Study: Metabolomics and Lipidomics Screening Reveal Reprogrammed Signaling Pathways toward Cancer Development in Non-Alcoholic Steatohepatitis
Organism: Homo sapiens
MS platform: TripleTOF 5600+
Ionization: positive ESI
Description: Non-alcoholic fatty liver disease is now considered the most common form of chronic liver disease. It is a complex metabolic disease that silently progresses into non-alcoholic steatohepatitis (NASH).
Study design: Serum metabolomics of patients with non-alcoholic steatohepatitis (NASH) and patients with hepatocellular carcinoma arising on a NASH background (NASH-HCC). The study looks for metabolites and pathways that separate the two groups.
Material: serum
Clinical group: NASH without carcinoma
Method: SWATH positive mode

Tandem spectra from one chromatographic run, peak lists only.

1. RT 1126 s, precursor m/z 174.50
57.071 36
77.040 54
102.091 26
105.034 88
107.050 29
135.044 40
149.024 51
157.095 29
158.154 100
163.074 37

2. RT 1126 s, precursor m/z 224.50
149.026 100
159.065 52
161.096 60
177.056 30
203.104 25
205.159 87
217.105 37
219.178 40
220.182 79
222.115 34

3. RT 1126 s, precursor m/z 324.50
105.032 21
112.894 7
131.083 6
147.078 17
163.075 100
164.077 10
279.227 6
303.228 15
304.299 22
313.236 8

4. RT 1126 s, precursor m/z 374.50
105.035 13
163.076 100
164.079 16
199.073 46
257.074 12
299.163 63
300.165 14
329.249 14
347.260 12
365.136 16

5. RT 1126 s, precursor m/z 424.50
199.072 27
299.160 31
399.250 83
400.249 61
400.339 100
401.257 27
401.344 50
403.223 32
410.297 32
421.231 77

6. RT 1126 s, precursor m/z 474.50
341.016 100
429.087 67
445.118 82
445.329 62
457.296 68
459.313 66
461.325 75
463.335 65
464.322 55
471.324 55

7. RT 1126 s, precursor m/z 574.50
553.319 75
559.305 36
559.390 30
561.319 58
563.332 76
565.342 62
567.313 29
569.314 100
570.329 46
571.343 48

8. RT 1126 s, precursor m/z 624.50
355.072 46
605.339 27
607.361 25
610.185 78
611.184 59
612.181 38
615.441 24
616.178 47
620.424 100
621.426 39

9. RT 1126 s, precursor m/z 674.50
429.086 18
543.198 22
599.250 26
616.182 34
655.315 100
656.323 43
659.425 23
661.465 22
664.464 40
665.458 19

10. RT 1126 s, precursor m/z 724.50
184.072 99
381.111 51
644.488 64
701.368 54
708.483 100
709.422 53
713.555 38
715.469 47
718.557 44
720.481 40

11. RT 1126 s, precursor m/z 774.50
184.074 40
185.077 5
421.236 4
437.206 6
737.456 4
758.570 100
759.573 49
760.580 28
761.574 15
766.576 4

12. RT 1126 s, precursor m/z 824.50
184.072 38
399.248 48
421.231 59
437.205 100
438.207 28
806.571 51
808.577 59
810.598 52
811.613 35
822.547 34

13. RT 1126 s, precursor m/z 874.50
421.240 25
437.204 25
851.482 100
852.487 54
853.478 33
857.552 33
859.529 36
866.547 28
868.468 33
870.540 24

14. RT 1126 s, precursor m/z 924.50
437.204 67
546.326 68
692.375 74
900.467 67
908.276 58
910.264 53
914.461 51
918.607 100
919.607 85
922.029 68

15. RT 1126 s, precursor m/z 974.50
902.191 55
953.312 51
954.221 57
955.574 71
960.460 57
962.611 100
964.248 51
965.667 51
969.647 68
972.142 83

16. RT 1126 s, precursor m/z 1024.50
546.333 93
616.180 78
1003.376 80
1003.645 80
1006.106 70
1007.663 95
1008.018 80
1009.492 100
1011.033 70
1012.686 80

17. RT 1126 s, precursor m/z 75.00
53.001 9
53.039 6
58.029 4
59.050 100
60.046 12
60.080 4
61.033 8
69.044 19
70.065 8
72.081 4

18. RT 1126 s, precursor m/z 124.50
58.065 75
59.050 47
59.073 21
65.039 29
72.082 14
73.066 15
79.056 15
114.094 15
118.087 100
122.097 22

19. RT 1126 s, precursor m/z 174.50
77.038 19
89.059 20
105.033 31
131.082 20
135.044 31
149.023 55
158.155 100
162.114 28
163.075 31
170.095 22

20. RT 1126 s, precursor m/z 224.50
91.054 29
149.023 100
159.063 25
161.096 47
185.100 25
203.113 24
205.157 83
217.108 26
219.175 31
220.182 36

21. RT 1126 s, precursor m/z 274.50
57.069 4
149.023 100
150.027 12
161.096 5
205.082 8
235.169 5
256.298 11
257.302 3
262.142 4
270.318 5

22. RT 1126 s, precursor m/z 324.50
105.035 16
112.897 9
131.085 9
145.103 6
147.081 20
163.076 100
164.081 14
303.234 13
304.302 25
317.115 6

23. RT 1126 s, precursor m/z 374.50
105.033 15
163.075 100
164.078 10
199.073 50
257.072 12
299.163 61
300.167 12
329.250 14
347.259 11
365.139 15

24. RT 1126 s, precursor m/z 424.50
185.117 32
299.160 42
300.164 33
399.252 100
400.256 81
400.343 94
401.258 38
401.342 63
403.226 36
421.236 88

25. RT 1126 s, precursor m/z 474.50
341.015 95
429.087 71
445.125 90
445.326 84
457.298 87
459.311 87
461.324 99
463.335 100
465.264 83
465.351 95

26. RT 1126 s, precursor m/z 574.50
553.327 69
555.351 24
559.298 30
560.316 44
561.322 41
563.335 65
565.352 31
569.326 100
570.332 50
571.335 51

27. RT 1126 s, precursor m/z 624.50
355.072 54
610.181 100
611.190 46
612.187 47
616.179 62
617.180 40
619.487 56
620.437 97
621.414 80
622.429 37

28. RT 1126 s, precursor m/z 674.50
599.256 17
600.257 14
600.467 15
616.171 19
655.316 100
656.326 35
657.329 21
658.383 15
664.455 30
665.456 15

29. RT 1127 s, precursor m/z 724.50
184.071 100
381.106 26
644.490 31
702.383 36
706.410 24
708.487 51
709.462 23
710.456 33
717.544 42
718.558 23

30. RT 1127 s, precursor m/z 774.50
184.074 43
185.077 4
421.231 4
437.207 7
737.458 5
758.570 100
759.574 51
760.581 32
761.588 14
762.584 4

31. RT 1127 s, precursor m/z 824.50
184.073 27
399.255 52
421.232 47
437.207 100
806.572 38
807.577 24
808.582 42
810.607 33
811.613 23
820.520 29

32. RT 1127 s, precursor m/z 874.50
437.208 34
796.536 40
851.475 100
852.492 25
853.494 25
854.516 31
857.549 35
858.588 37
863.372 25
871.412 29

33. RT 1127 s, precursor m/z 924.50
696.380 46
766.318 63
814.294 74
907.292 87
908.310 60
910.212 46
914.505 85
918.600 100
919.595 100
922.007 51

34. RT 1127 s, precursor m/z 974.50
546.330 51
916.159 41
951.475 42
953.547 100
954.211 53
962.601 48
963.634 39
964.320 48
967.378 36
969.604 39

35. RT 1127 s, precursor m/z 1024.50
112.897 38
617.182 49
1002.592 32
1005.409 43
1008.670 38
1009.602 64
1012.462 100
1014.459 33
1014.553 41
1020.583 49

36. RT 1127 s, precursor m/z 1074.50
546.319 40
547.340 43
1053.593 63
1062.209 48
1063.383 56
1067.615 72
1068.815 40
1069.591 100
1070.700 60
1071.569 56

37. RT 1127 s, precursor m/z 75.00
53.000 10
53.037 6
58.064 2
59.049 100
60.049 14
60.078 4
61.036 9
69.044 16
70.063 3
72.080 5

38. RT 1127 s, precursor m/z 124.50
58.064 71
59.049 50
59.071 23
65.037 34
72.079 15
77.037 23
91.051 16
114.090 15
118.086 100
121.026 22

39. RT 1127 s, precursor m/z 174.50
77.037 53
105.032 60
105.069 38
135.044 42
149.024 51
158.152 100
159.099 26
161.094 36
163.072 26
170.099 26

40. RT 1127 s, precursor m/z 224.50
93.068 22
119.083 23
149.022 70
159.063 35
161.094 67
203.103 40
205.157 100
217.105 26
219.174 26
220.179 51

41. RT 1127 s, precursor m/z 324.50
91.054 7
105.034 21
131.085 6
133.101 5
147.080 21
163.076 100
164.080 11
303.234 10
304.302 20
309.234 6

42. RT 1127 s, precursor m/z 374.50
105.034 11
163.076 100
164.080 17
199.074 57
257.073 14
299.165 76
300.165 15
329.251 19
347.260 14
365.139 18

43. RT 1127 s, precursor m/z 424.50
199.076 35
299.164 31
300.167 37
399.254 100
400.257 67
400.344 68
401.255 25
401.344 54
403.223 28
421.234 77

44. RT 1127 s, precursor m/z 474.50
341.021 68
445.122 47
445.326 70
447.344 56
457.295 100
459.309 46
461.324 50
463.337 49
465.268 50
465.360 72

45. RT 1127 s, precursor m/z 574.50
553.319 47
554.336 36
555.359 36
559.367 40
560.328 52
561.319 51
563.330 65
569.323 100
570.331 30
571.339 44

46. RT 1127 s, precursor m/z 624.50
355.070 62
605.351 58
610.184 100
611.184 60
612.183 51
615.415 44
616.176 73
619.474 45
620.422 98
621.417 55

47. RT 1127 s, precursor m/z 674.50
429.085 22
599.251 33
600.467 14
616.179 18
655.312 100
656.307 42
657.326 21
658.358 12
661.337 14
664.421 14

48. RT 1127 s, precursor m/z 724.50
184.072 100
381.108 31
705.309 25
708.481 34
709.405 32
717.410 25
717.553 40
718.555 36
719.429 25
720.499 25

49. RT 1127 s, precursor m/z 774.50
184.072 43
421.232 4
437.202 10
737.441 4
758.221 4
758.568 100
759.571 49
760.576 32
761.582 10
766.558 4

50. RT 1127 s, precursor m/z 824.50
184.075 32
399.247 45
421.233 45
437.210 100
438.213 21
806.563 28
808.585 42
810.602 39
811.622 25
821.535 21

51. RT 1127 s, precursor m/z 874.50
437.220 27
851.487 100
852.487 59
857.535 34
858.558 43
861.499 30
863.510 40
864.563 30
866.509 43
872.504 32

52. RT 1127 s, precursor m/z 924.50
690.381 39
828.249 40
884.223 48
907.489 47
908.266 42
909.212 55
918.595 100
919.596 50
921.469 46
922.449 54

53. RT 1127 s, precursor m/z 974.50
750.349 59
824.275 81
846.223 70
953.344 91
954.557 74
956.522 83
957.479 100
960.417 75
962.630 83
965.536 75

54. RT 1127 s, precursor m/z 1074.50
796.516 100
797.536 38
1050.665 37
1050.804 46
1055.532 34
1056.257 34
1060.438 39
1062.306 49
1070.751 54
1071.615 69

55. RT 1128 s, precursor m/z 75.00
51.022 8
53.002 18
53.038 5
53.998 6
59.050 100
60.044 7
61.042 6
69.046 14
70.066 4
72.079 6

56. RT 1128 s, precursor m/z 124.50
58.065 41
59.049 49
59.071 18
65.037 22
73.062 15
77.040 10
81.070 10
118.086 100
121.029 14
122.095 11

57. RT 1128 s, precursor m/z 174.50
105.031 26
133.063 13
135.041 23
135.099 15
149.020 45
157.093 17
158.151 100
161.094 15
162.109 26
163.070 23

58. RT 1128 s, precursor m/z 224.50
91.054 23
95.087 30
149.023 100
159.063 33
161.095 37
165.056 23
205.160 87
217.106 27
219.177 24
220.181 35

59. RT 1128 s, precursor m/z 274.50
57.070 5
121.029 3
149.025 100
150.028 10
161.096 6
203.106 4
205.087 6
235.171 6
256.302 12
270.283 4

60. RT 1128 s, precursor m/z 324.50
105.034 22
112.896 7
131.084 7
147.082 16
163.076 100
164.078 11
303.237 8
304.238 6
304.301 20
305.307 7
